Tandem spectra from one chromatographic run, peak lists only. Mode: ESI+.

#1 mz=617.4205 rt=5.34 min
mzs = np.array([114.1289,617.4281,227.2110,368.2910,433.2014,506.8768,181.0822,262.9199,195.0984,255.2077])
intensities = np.array([999,526,326,288,260,210,204,194,185,179])

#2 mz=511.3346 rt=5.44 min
mzs = np.array([511.3404,184.0727,509.2747,297.1433,159.1160,348.3869,376.8122,482.1635,338.1876,349.7515])
intensities = np.array([999,302,221,188,180,180,174,174,170,170])

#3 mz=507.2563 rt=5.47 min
mzs = np.array([507.2602,305.2469,196.1085,258.1045,220.9368,275.1604,248.0933,391.0029,293.1743,363.2496])
intensities = np.array([999,205,199,189,174,168,165,165,162,159])

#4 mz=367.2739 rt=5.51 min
mzs = np.array([281.2567,197.1986,206.9335,196.0217,331.2115,237.1106,183.1065,198.1979,282.2634,284.2195])
intensities = np.array([999,592,239,212,206,200,191,188,180,180])

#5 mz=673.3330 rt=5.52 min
mzs = np.array([673.3393,511.2758,671.2333,459.1989,671.3364,195.0810,295.8856,265.9547,373.1626,256.9126])
intensities = np.array([999,125,125,123,119,117,117,113,113,102])

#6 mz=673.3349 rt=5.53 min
mzs = np.array([673.3389,449.1939,592.1843,407.2037,599.3007,289.9557,671.3953,509.1096,175.1404,161.1357])
intensities = np.array([999,231,206,203,197,184,184,178,174,168])

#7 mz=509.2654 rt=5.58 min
mzs = np.array([509.2663,288.9197,189.0521,223.0925,461.8348,343.1140,279.0098,507.3330,449.2573,184.0936])
intensities = np.array([999,296,190,190,181,169,161,158,155,152])

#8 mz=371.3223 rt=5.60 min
mzs = np.array([268.2633,269.2657,339.1519,322.1744,137.0609,336.1705,211.0455,185.0945,355.1741,237.9087])
intensities = np.array([999,317,172,125,114,106,101,99,99,96])

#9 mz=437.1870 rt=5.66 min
mzs = np.array([437.1932,303.1208,344.9036,235.0921,304.1256,191.9387,353.2326,213.1141,107.9686,258.9197])
intensities = np.array([999,165,60,54,52,49,49,49,43,43])

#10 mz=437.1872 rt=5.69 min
mzs = np.array([177.1243,370.8415,147.1229,342.0611,226.9530,337.1647,319.1472,158.9657,333.1859,358.8067])
intensities = np.array([999,769,746,735,723,712,654,643,643,643])

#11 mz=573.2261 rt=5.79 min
mzs = np.array([573.2328,173.1343,571.3483,322.2588,184.0672,451.8606,138.0624,326.9992,533.3685,570.2309])
intensities = np.array([999,204,190,170,167,161,150,147,147,147])

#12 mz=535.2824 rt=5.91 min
mzs = np.array([535.2868,319.2251,383.2068,288.9267,132.0995,404.1496,277.1316,373.3018,136.0724,389.3636])
intensities = np.array([999,219,211,172,164,164,151,151,149,149])

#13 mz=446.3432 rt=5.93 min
mzs = np.array([446.3473,236.1467,144.1068,107.9668,239.9911,409.7540,100.1163,173.0188,416.1156,245.0835])
intensities = np.array([999,187,110,107,106,98,97,97,97,94])

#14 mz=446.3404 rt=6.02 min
mzs = np.array([236.1477,237.1517,95.0860,244.1159,266.9270,144.1030,285.2581,428.3305,382.8372,149.0896])
intensities = np.array([999,359,269,261,261,254,246,230,226,222])

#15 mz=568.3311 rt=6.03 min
mzs = np.array([184.0711,220.9359,256.9964,137.0051,350.8970,135.0807,507.2319,104.1102,226.9531,279.1233])
intensities = np.array([999,135,133,123,121,117,115,113,111,111])

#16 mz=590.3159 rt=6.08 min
mzs = np.array([531.2440,104.1059,532.2466,193.0904,264.0665,194.9922,145.0969,185.1320,275.1699,262.9127])
intensities = np.array([999,620,246,110,100,95,92,89,86,85])

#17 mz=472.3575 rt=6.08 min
mzs = np.array([236.1488,253.1433,455.3774,353.1881,209.9448,218.1321,185.0806,227.0514,236.1983,291.1531])
intensities = np.array([999,649,628,618,597,587,484,484,484,474])

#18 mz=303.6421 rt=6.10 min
mzs = np.array([212.2386,104.1078,137.0162,105.0726,145.1040,213.2417,260.0771,279.1123,184.0756,133.0593])
intensities = np.array([999,914,532,473,467,467,427,414,408,401])

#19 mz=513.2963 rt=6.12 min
mzs = np.array([513.3011,149.0890,146.0364,385.1993,423.1706,133.1076,147.1151,104.1036,151.0761,261.2243])
intensities = np.array([999,184,166,164,164,158,153,148,148,145])

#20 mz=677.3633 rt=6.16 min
mzs = np.array([220.9311,416.8271,438.9992,372.8947,288.9267,538.3218,322.9056,626.3335,566.7477,290.1530])
intensities = np.array([999,999,968,953,893,893,848,817,802,787])

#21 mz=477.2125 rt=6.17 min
mzs = np.array([477.2165,475.3263,120.9628,254.8950,475.4022,237.1481,187.0139,393.3088,409.4728,213.1082])
intensities = np.array([999,176,124,124,118,103,90,87,85,82])

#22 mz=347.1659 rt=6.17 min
mzs = np.array([289.1540,233.0917,307.1606,177.0208,217.1931,327.3447,132.9841,311.0606,325.1268,291.1758])
intensities = np.array([999,518,200,112,72,71,69,69,68,67])

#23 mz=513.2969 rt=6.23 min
mzs = np.array([184.0773,493.3395,423.2157,109.1014,289.1587,126.1057,250.1802,313.9430,338.8452,171.0618])
intensities = np.array([999,888,856,825,825,777,777,777,777,745])

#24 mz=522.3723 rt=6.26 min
mzs = np.array([184.0718,236.1578,405.1883,337.1622,135.1182,185.0763,232.9247,131.0864,158.9603,504.3813])
intensities = np.array([999,351,226,223,217,190,190,178,173,173])

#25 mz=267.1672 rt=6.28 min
mzs = np.array([98.9844,152.9588,96.0800,113.9920,169.0967,213.0890,118.9272,133.0278,237.0932,114.9182])
intensities = np.array([999,179,145,137,118,113,108,100,89,82])

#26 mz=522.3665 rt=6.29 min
mzs = np.array([184.0724,105.0751,183.8568,387.1573,255.1209,233.1170,123.0424,104.1043,173.0795,210.9677])
intensities = np.array([999,163,163,160,158,153,146,134,134,134])

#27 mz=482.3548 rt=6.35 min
mzs = np.array([104.1070,184.0721,482.3581,124.9997,105.1074,339.2859,370.1281,241.9776,403.2933,375.0260])
intensities = np.array([999,647,318,186,171,116,99,96,84,81])

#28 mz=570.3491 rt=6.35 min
mzs = np.array([184.0735,104.1072,552.3465,481.2936,127.0096,111.0803,425.2221,209.1325,387.2839,220.9247])
intensities = np.array([999,325,270,251,245,207,185,181,181,178])

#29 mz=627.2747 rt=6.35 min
mzs = np.array([609.2732,627.2810,539.2598,538.2493,610.2634,533.2527,565.2746,583.2838,507.1938,498.8291])
intensities = np.array([999,623,422,311,202,168,132,130,122,111])

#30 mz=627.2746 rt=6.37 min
mzs = np.array([627.2821,609.2662,538.2637,539.2689,540.2715,536.2345,610.2736,592.2665,307.1689,158.9640])
intensities = np.array([999,547,455,455,252,179,173,171,168,165])

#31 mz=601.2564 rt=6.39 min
mzs = np.array([601.2619,270.9828,109.1007,599.2590,237.1626,170.0989,337.1087,599.3923,279.2087,337.1452])
intensities = np.array([999,74,64,63,60,43,42,40,36,34])

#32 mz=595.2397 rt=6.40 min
mzs = np.array([595.2449,282.9779,264.9723,375.0371,313.1902,389.3115,283.9879,295.1875,296.1936,401.2450])
intensities = np.array([999,318,283,188,153,124,122,122,117,113])

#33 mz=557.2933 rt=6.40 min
mzs = np.array([313.2704,239.2339,314.2722,137.1315,240.2407,315.2708,151.1666,151.1454,257.2459,331.2854])
intensities = np.array([999,555,301,213,164,147,127,124,119,109])

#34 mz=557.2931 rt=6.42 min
mzs = np.array([313.2700,239.2355,331.2821,257.2453,555.2663,314.2735,240.2365,151.1505,217.1044,290.1425])
intensities = np.array([999,711,458,445,294,266,252,173,167,167])

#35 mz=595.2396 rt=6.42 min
mzs = np.array([369.2246,514.3539,289.1516,527.2297,309.2020,217.9409,520.1613,242.9907,393.2997,241.1360])
intensities = np.array([999,788,721,688,666,633,621,610,599,588])

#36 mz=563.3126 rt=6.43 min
mzs = np.array([563.3165,104.1071,220.9333,352.1862,386.4659,367.1967,529.3019,560.3016,275.1697,296.8963])
intensities = np.array([999,243,180,146,146,144,130,130,128,124])

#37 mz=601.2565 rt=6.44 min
mzs = np.array([451.3056,391.1207,299.1885,107.9671,129.0453,173.0214,568.8239,262.9222,337.1057,392.2433])
intensities = np.array([999,894,815,789,749,749,749,736,736,723])

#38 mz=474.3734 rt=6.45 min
mzs = np.array([474.3797,236.1444,144.0967,101.0624,472.2629,151.1449,375.2421,434.3820,423.1728,438.0649])
intensities = np.array([999,200,86,82,80,76,76,76,75,75])

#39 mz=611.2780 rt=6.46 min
mzs = np.array([611.2867,567.2968,565.2864,568.2975,200.9541,538.2602,551.2770,537.2431,325.1695,184.0750])
intensities = np.array([999,255,192,101,84,79,67,63,61,60])

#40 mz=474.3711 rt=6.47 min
mzs = np.array([236.1471,423.1854,361.1664,163.0362,351.1308,163.1074,259.0518,173.0739,238.1081,360.2101])
intensities = np.array([999,168,154,147,147,140,135,133,133,133])

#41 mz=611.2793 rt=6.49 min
mzs = np.array([567.2906,539.2450,565.2698,538.2553,360.8785,422.2519,539.2729,191.0412,546.8447,465.2067])
intensities = np.array([999,391,337,331,267,244,234,197,197,194])

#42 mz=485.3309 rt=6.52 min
mzs = np.array([372.2502,485.3334,373.2531,374.2584,313.2729,385.2227,439.2062,483.3282,375.2761,385.2780])
intensities = np.array([999,443,145,33,30,28,24,23,22,22])

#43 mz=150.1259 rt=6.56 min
mzs = np.array([135.1043,134.0963,150.1263,136.1072,120.0811,121.0833,106.0682,137.1066,105.0556,109.0855])
intensities = np.array([999,583,153,133,115,77,63,35,30,27])

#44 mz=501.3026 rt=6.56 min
mzs = np.array([105.1240,219.0450,388.2145,144.1019,211.1816,184.0808,454.1736,121.0964,362.1738,499.3197])
intensities = np.array([999,927,927,899,870,856,813,785,770,742])

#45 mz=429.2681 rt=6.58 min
mzs = np.array([429.2717,290.1740,111.0453,291.1720,195.0011,226.0664,264.1896,349.1425,214.9142,272.1270])
intensities = np.array([999,309,103,103,62,57,49,49,47,46])

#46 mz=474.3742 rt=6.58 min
mzs = np.array([236.1482,474.3804,237.1553,456.3674,360.2530,144.1049,313.2719,162.1142,145.1021,151.0032])
intensities = np.array([999,667,155,150,143,114,88,73,68,67])

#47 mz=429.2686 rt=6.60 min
mzs = np.array([429.2730,323.2809,398.2378,279.1961,156.0631,239.1257,290.1754,382.6537,117.9133,173.0922])
intensities = np.array([999,226,182,174,169,166,161,161,159,154])

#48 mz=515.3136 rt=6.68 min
mzs = np.array([515.3168,198.9704,280.1852,252.1324,107.9663,124.0821,468.2005,469.1570,331.1440,277.0989])
intensities = np.array([999,134,130,124,116,116,113,109,105,103])

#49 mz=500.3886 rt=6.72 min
mzs = np.array([236.1469,500.3940,237.1515,482.3933,131.0838,145.1046,158.9607,413.2147,471.2586,265.2421])
intensities = np.array([999,497,171,163,138,130,130,118,118,107])

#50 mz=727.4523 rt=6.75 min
mzs = np.array([727.4591,357.1730,585.8182,457.1734,371.1614,131.0429,315.1334,289.9365,455.0822,522.2312])
intensities = np.array([999,236,200,183,180,176,176,173,170,163])

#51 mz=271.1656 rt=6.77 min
mzs = np.array([155.0842,169.1021,129.0695,141.0691,143.0857,105.0697,142.0747,184.1196,154.0790,115.0561])
intensities = np.array([999,604,531,504,380,331,284,253,231,229])

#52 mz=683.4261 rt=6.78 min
mzs = np.array([683.4363,555.2376,411.1949,364.2907,537.3386,516.0778,575.7961,174.1337,261.1613,315.1364])
intensities = np.array([999,231,210,200,200,196,193,190,186,186])

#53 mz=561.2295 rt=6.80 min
mzs = np.array([561.2338,359.1860,205.1222,225.0429,339.1184,447.7870,183.0075,421.1044,245.1153,309.1155])
intensities = np.array([999,283,127,91,69,67,66,66,65,63])

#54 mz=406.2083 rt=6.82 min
mzs = np.array([370.2320,406.2072,371.2402,174.1226,175.1129,188.9235,105.0381,98.0600,192.1377,104.0532])
intensities = np.array([999,619,463,366,256,233,216,196,196,193])

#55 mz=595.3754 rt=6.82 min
mzs = np.array([151.0323,330.8969,311.1159,262.9420,191.0908,387.2533,322.8979,591.7874,344.8858,490.8295])
intensities = np.array([999,926,867,852,808,779,749,749,735,735])

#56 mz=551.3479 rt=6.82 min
mzs = np.array([551.3552,184.0716,489.2963,549.2127,199.0260,180.0309,549.3669,371.2279,368.2583,402.2338])
intensities = np.array([999,221,191,181,143,135,124,122,116,116])

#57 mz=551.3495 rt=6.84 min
mzs = np.array([551.3540,105.1092,221.1077,173.0734,330.8998,200.9536,353.2550,231.9262,465.2574,514.3582])
intensities = np.array([999,101,99,92,92,90,90,87,85,85])

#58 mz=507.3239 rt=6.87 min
mzs = np.array([433.5225,365.3299,488.2784,428.9638,161.1277,220.9359,505.3049,107.9664,230.1261,503.5998])
intensities = np.array([999,789,789,749,736,736,697,670,670,657])

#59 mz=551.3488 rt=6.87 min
mzs = np.array([551.3484,244.0712,184.0663,197.1320,287.1389,295.2142,224.9207,381.2793,300.9010,413.8156])
intensities = np.array([999,215,206,193,193,189,186,186,183,176])

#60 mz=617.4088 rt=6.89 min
mzs = np.array([109.1003,217.1552,157.0997,239.1436,147.0774,262.9254,126.1004,167.1068,135.0796,159.1170])
intensities = np.array([999,378,354,351,332,330,299,277,270,267])

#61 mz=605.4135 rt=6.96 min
mzs = np.array([264.9113,397.9162,301.1438,305.1704,248.9467,603.3750,278.9070,565.3361,363.2496,155.1025])
intensities = np.array([999,965,881,847,830,830,796,796,711,694])

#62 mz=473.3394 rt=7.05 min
mzs = np.array([405.1626,197.1160,158.9606,144.0897,151.0716,235.1630,175.1538,401.2422,399.1599,292.9084])
intensities = np.array([999,791,653,633,574,574,544,534,524,514])

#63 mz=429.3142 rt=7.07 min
mzs = np.array([429.3154,175.1533,222.0944,188.1444,291.1664,295.1653,159.1207,298.1870,311.2912,427.3048])
intensities = np.array([999,89,85,80,79,79,76,74,71,71])

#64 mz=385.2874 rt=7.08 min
mzs = np.array([385.2913,197.0763,288.6892,311.1578,288.2667,324.3366,341.2027,205.0681,211.1518,214.9164])
intensities = np.array([999,109,108,84,80,73,62,58,58,58])

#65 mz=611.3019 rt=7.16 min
mzs = np.array([611.3047,609.4092,226.9474,474.9778,165.1680,234.9714,360.8989,199.0380,216.9178,321.9056])
intensities = np.array([999,115,109,99,96,93,88,84,84,84])

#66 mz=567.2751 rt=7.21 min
mzs = np.array([395.1579,531.3702,129.9854,351.2593,144.9869,158.9630,377.2924,340.9023,324.2801,343.1696])
intensities = np.array([999,970,912,912,840,796,796,781,767,767])

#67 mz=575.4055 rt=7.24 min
mzs = np.array([289.9225,133.0805,192.9389,363.2842,259.9177,236.9276,262.9264,442.9152,352.9012,226.9531])
intensities = np.array([999,954,954,954,865,850,776,776,746,716])

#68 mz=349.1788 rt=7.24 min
mzs = np.array([349.1832,236.1348,225.1458,194.8733,184.1131,199.1416,207.0545,220.0711,178.7890,253.0016])
intensities = np.array([999,195,180,172,169,149,135,94,74,46])

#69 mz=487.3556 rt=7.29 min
mzs = np.array([487.3581,367.1903,295.9713,266.9294,113.9640,331.2027,407.3198,288.9197,368.1930,315.1624])
intensities = np.array([999,159,93,89,86,84,79,77,77,73])

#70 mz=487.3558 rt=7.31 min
mzs = np.array([487.3621,180.0645,158.0793,367.1948,292.0625,134.9803,401.2660,331.2007,173.0765,198.0758])
intensities = np.array([999,502,305,170,164,148,140,122,115,113])

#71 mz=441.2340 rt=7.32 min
mzs = np.array([364.8369,151.0716,136.9863,231.2030,209.0723,335.2230,350.0724,305.1634,238.9134,276.9460])
intensities = np.array([999,983,967,967,935,919,919,870,822,806])

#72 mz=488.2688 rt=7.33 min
mzs = np.array([180.0617,367.1929,331.2009,158.0802,292.0555,134.9812,181.0633,332.2078,293.0660,332.0540])
intensities = np.array([999,462,392,250,207,184,180,129,100,100])

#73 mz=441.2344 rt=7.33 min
mzs = np.array([439.1251,280.8755,91.0542,251.1156,373.2721,261.1356,410.2793,314.2177,331.1153,213.1240])
intensities = np.array([999,948,756,743,730,717,704,679,640,628])

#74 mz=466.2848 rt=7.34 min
mzs = np.array([158.0803,262.9261,171.9869,449.3602,311.1419,130.0890,212.9468,54.9254,159.0890,338.2698])
intensities = np.array([999,154,135,127,123,111,111,107,107,107])

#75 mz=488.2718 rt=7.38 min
mzs = np.array([180.0645,158.9630,401.1624,488.2726,216.0358,321.8618,368.2051,361.2155,343.2654,403.2778])
intensities = np.array([999,435,415,363,344,337,324,318,312,312])

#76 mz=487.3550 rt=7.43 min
mzs = np.array([487.3575,220.9310,158.9631,200.9514,180.0632,266.1762,216.9232,247.1288,173.0818,142.9358])
intensities = np.array([999,199,197,158,136,136,134,134,120,117])

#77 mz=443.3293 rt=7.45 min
mzs = np.array([443.3342,441.3251,388.9244,373.2178,345.2859,107.9649,226.0875,399.1763,191.0995,140.0738])
intensities = np.array([999,116,111,109,100,95,91,91,84,81])

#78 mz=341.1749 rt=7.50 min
mzs = np.array([341.1756,261.0729,139.0433,199.0761,223.0979,245.0810,137.0255,119.0153,111.1095,251.0984])
intensities = np.array([999,233,185,175,175,172,167,164,159,156])

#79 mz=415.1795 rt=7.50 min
mzs = np.array([347.1926,341.1753,150.1273,267.1567,356.1598,161.1354,349.2006,352.3577,109.0653,346.9504])
intensities = np.array([999,138,124,117,117,111,109,103,101,101])

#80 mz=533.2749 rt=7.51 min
mzs = np.array([533.2781,279.1419,195.0585,194.9279,329.1966,479.3351,487.6629,157.0786,262.9140,352.2342])
intensities = np.array([999,26,24,23,22,22,22,20,20,19])

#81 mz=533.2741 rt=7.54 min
mzs = np.array([533.2781,173.0775,303.1856,277.1412,284.9550,343.1581,161.0195,292.8707,513.2583,174.0831])
intensities = np.array([999,327,215,201,185,168,165,162,160,148])

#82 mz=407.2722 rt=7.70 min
mzs = np.array([295.1486,189.1346,145.0973,304.0834,166.1693,131.0836,373.1061,93.0722,405.3031,149.0266])
intensities = np.array([999,575,539,531,522,513,513,504,486,477])

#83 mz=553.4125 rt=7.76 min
mzs = np.array([299.1935,300.1955,349.2084,353.2591,107.9666,385.1643,339.2500,539.3956,473.3158,363.1731])
intensities = np.array([999,400,381,331,212,178,175,172,162,150])

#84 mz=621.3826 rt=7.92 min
mzs = np.array([563.3517,521.2484,538.2631,565.3635,200.9487,349.2177,500.2092,532.2076,474.2557,566.2391])
intensities = np.array([999,630,619,597,592,451,440,413,407,402])

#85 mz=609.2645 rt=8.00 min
mzs = np.array([609.2710,591.2599,592.2643,531.2384,577.2470,559.2302,515.2423,200.9502,560.2325,593.2682])
intensities = np.array([999,361,281,180,118,117,83,82,81,80])

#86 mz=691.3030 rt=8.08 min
mzs = np.array([691.3124,352.9154,538.8324,353.9106,429.2619,226.9556,404.9178,398.8940,200.9483,433.8387])
intensities = np.array([999,182,140,127,127,125,125,121,119,119])

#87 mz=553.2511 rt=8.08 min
mzs = np.array([553.2522,194.9340,419.1945,217.1047,289.1599,420.1771,369.0569,158.9654,350.2100,551.6585])
intensities = np.array([999,181,165,160,154,154,152,144,138,135])

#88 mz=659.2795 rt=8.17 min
mzs = np.array([659.2863,226.9462,656.8016,319.2028,629.2681,319.1708,603.9566,601.2549,570.8322,573.5743])
intensities = np.array([999,58,42,37,36,32,31,30,28,28])

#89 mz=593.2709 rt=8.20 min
mzs = np.array([593.2748,533.2483,565.2964,150.0138,398.1453,591.4150,532.6447,319.1601,158.9645,561.2438])
intensities = np.array([999,67,53,45,43,43,39,39,38,38])

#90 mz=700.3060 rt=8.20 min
mzs = np.array([659.2856,660.2915,226.9487,661.2883,288.9215,363.2237,362.9211,359.0955,155.1069,200.9507])
intensities = np.array([999,433,177,99,97,73,70,66,62,60])

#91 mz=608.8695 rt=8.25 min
mzs = np.array([336.9280,200.9510,589.4902,403.3137,606.4042,519.2277,107.9647,404.9228,437.1991,472.9069])
intensities = np.array([999,624,406,328,318,312,307,307,307,291])

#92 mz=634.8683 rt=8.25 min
mzs = np.array([226.9535,631.5184,405.1904,568.3495,550.2603,581.2323,352.9193,327.9392,109.1030,321.2337])
intensities = np.array([999,234,211,173,170,170,166,163,157,157])

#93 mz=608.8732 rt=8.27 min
mzs = np.array([481.3680,267.1274,200.9513,339.2458,490.9032,98.9803,336.9238,341.1767,203.1743,189.1611])
intensities = np.array([999,899,799,799,774,749,749,662,637,624])

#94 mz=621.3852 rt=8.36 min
mzs = np.array([621.3926,226.9510,404.9268,158.9633,263.1556,261.1417,352.8976,140.9584,205.0861,236.2052])
intensities = np.array([999,215,192,178,137,131,129,123,116,114])

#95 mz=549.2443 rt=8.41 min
mzs = np.array([549.2448,477.2556,505.2652,327.2306,531.2368,504.2381,309.1067,230.9266,522.2726,366.2391])
intensities = np.array([999,302,269,260,218,197,185,170,153,147])

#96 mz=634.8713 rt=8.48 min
mzs = np.array([226.9505,321.9335,246.9350,158.9599,177.0263,362.9315,462.8497,319.2645,503.3788,317.8933])
intensities = np.array([999,215,200,186,163,160,155,152,146,137])

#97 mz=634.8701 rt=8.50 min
mzs = np.array([226.9527,158.9617,294.9342,515.3060,512.2160,301.2049,279.1120,505.1911,360.2881,393.2321])
intensities = np.array([999,218,174,174,169,164,158,143,138,138])

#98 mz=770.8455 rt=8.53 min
mzs = np.array([226.9473,362.9287,430.9126,127.9172,586.2128,294.9382,596.8860,315.2190,566.9072,158.9665])
intensities = np.array([999,444,347,185,182,172,172,169,165,162])

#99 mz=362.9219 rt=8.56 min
mzs = np.array([158.9627,226.9497,131.0268,225.0980,361.2009,317.2019,361.2501,341.0607,282.2076,304.2189])
intensities = np.array([999,859,249,232,212,169,163,159,156,153])

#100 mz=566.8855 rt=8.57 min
mzs = np.array([226.9521,158.9663,159.9710,294.9528,466.9093,287.1707,359.1499,362.9164,230.9583,200.9516])
intensities = np.array([999,408,297,200,171,147,137,134,129,121])

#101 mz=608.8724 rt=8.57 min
mzs = np.array([200.9509,226.9528,197.9806,158.9570,423.2515,272.9533,497.3868,268.9479,336.9347,310.9285])
intensities = np.array([999,315,259,222,222,196,189,173,163,159])

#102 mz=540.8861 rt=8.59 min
mzs = np.array([200.9522,245.0186,158.9632,134.9998,253.2486,378.9142,385.2397,538.6072,226.9531,272.0465])
intensities = np.array([999,223,182,179,175,168,165,165,155,155])

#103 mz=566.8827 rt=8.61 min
mzs = np.array([226.9522,158.9617,206.0905,534.3065,145.1405,294.9319,501.2158,307.9585,521.2713,385.2405])
intensities = np.array([999,399,183,183,161,156,153,147,147,134])

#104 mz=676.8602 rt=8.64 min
mzs = np.array([200.9530,226.9545,378.9225,158.9659,446.8954,135.0000,404.9126,432.9287,362.9330,385.2364])
intensities = np.array([999,247,196,173,173,162,156,156,142,142])

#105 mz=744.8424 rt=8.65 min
mzs = np.array([385.2311,405.9170,404.9188,336.9336,545.1588,469.2868,537.9015,265.9617,483.3859,255.2069])
intensities = np.array([999,216,213,210,183,166,166,164,164,158])

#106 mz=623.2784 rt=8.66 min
mzs = np.array([623.2829,606.2789,605.2753,545.2543,573.2491,546.2572,607.2812,574.2508,605.3428,385.2391])
intensities = np.array([999,749,737,618,378,215,208,206,118,114])

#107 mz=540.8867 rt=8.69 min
mzs = np.array([200.9492,403.1374,239.9633,226.9565,464.1856,378.9133,282.9997,134.9995,174.9376,538.3657])
intensities = np.array([999,187,170,167,167,165,159,148,145,145])

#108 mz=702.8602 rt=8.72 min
mzs = np.array([226.9495,294.9439,362.9217,430.9138,158.9617,226.9949,700.5471,184.0695,667.4456,197.1105])
intensities = np.array([999,323,297,259,145,142,140,128,128,126])

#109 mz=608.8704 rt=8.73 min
mzs = np.array([200.9521,226.9518,270.9759,158.9755,337.9285,605.4068,294.9386,309.2341,158.9580,514.9058])
intensities = np.array([999,320,235,215,215,192,185,175,172,151])

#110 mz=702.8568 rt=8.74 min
mzs = np.array([226.9493,362.9314,184.0716,294.9438,158.9620,227.9523,659.3105,489.8822,638.8466,242.9292])
intensities = np.array([999,582,379,284,213,213,196,142,140,135])

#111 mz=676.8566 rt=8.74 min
mzs = np.array([200.9506,336.9247,430.9214,239.1072,226.9478,362.9254,365.3007,674.2859,632.5341,158.9708])
intensities = np.array([999,437,201,168,153,140,127,122,117,114])

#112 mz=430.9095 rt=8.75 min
mzs = np.array([158.9622,226.9521,312.3040,177.1002,233.0951,120.9101,133.0688,429.2785,228.9509,200.9427])
intensities = np.array([999,281,172,149,144,127,118,118,113,107])

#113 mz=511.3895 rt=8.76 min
mzs = np.array([511.3929,329.0207,197.9802,341.1593,193.0851,509.2625,379.2623,427.7830,107.9688,174.9509])
intensities = np.array([999,123,111,107,99,99,97,95,91,89])

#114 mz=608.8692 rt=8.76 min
mzs = np.array([200.9525,226.9725,607.2639,336.9251,226.9509,246.9422,404.2534,335.1390,310.9197,430.9006])
intensities = np.array([999,179,176,167,161,161,161,158,144,141])

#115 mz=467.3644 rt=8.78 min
mzs = np.array([217.1107,262.9195,173.0738,231.0910,129.9830,465.2243,435.2205,158.9605,261.9265,465.3574])
intensities = np.array([999,999,983,966,868,835,819,770,753,721])

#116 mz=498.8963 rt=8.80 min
mzs = np.array([158.9601,226.9536,160.9641,421.3737,455.2635,319.1469,371.1631,455.3442,227.9463,366.9155])
intensities = np.array([999,565,141,141,129,124,124,122,112,112])

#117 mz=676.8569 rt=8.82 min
mzs = np.array([200.9508,336.9238,675.2614,158.9584,226.9520,362.9354,109.1011,268.9331,539.2125,377.1924])
intensities = np.array([999,748,330,154,149,134,132,132,127,124])

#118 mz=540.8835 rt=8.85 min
mzs = np.array([200.9530,200.9843,333.2047,494.0111,341.2413,190.9457,236.9249,402.2924,243.9391,404.9353])
intensities = np.array([999,200,189,157,149,146,140,129,126,126])

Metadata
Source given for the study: Scleractinia
MS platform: maXis
Preparation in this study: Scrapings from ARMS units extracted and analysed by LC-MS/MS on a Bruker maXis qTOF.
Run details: method: maXis qTOF LC-MS; setting: coral reef with pH gradient, Papua New Guinea; material: ARMS unit scrapings
Project: Papua New Guinea pH gradient ARMS
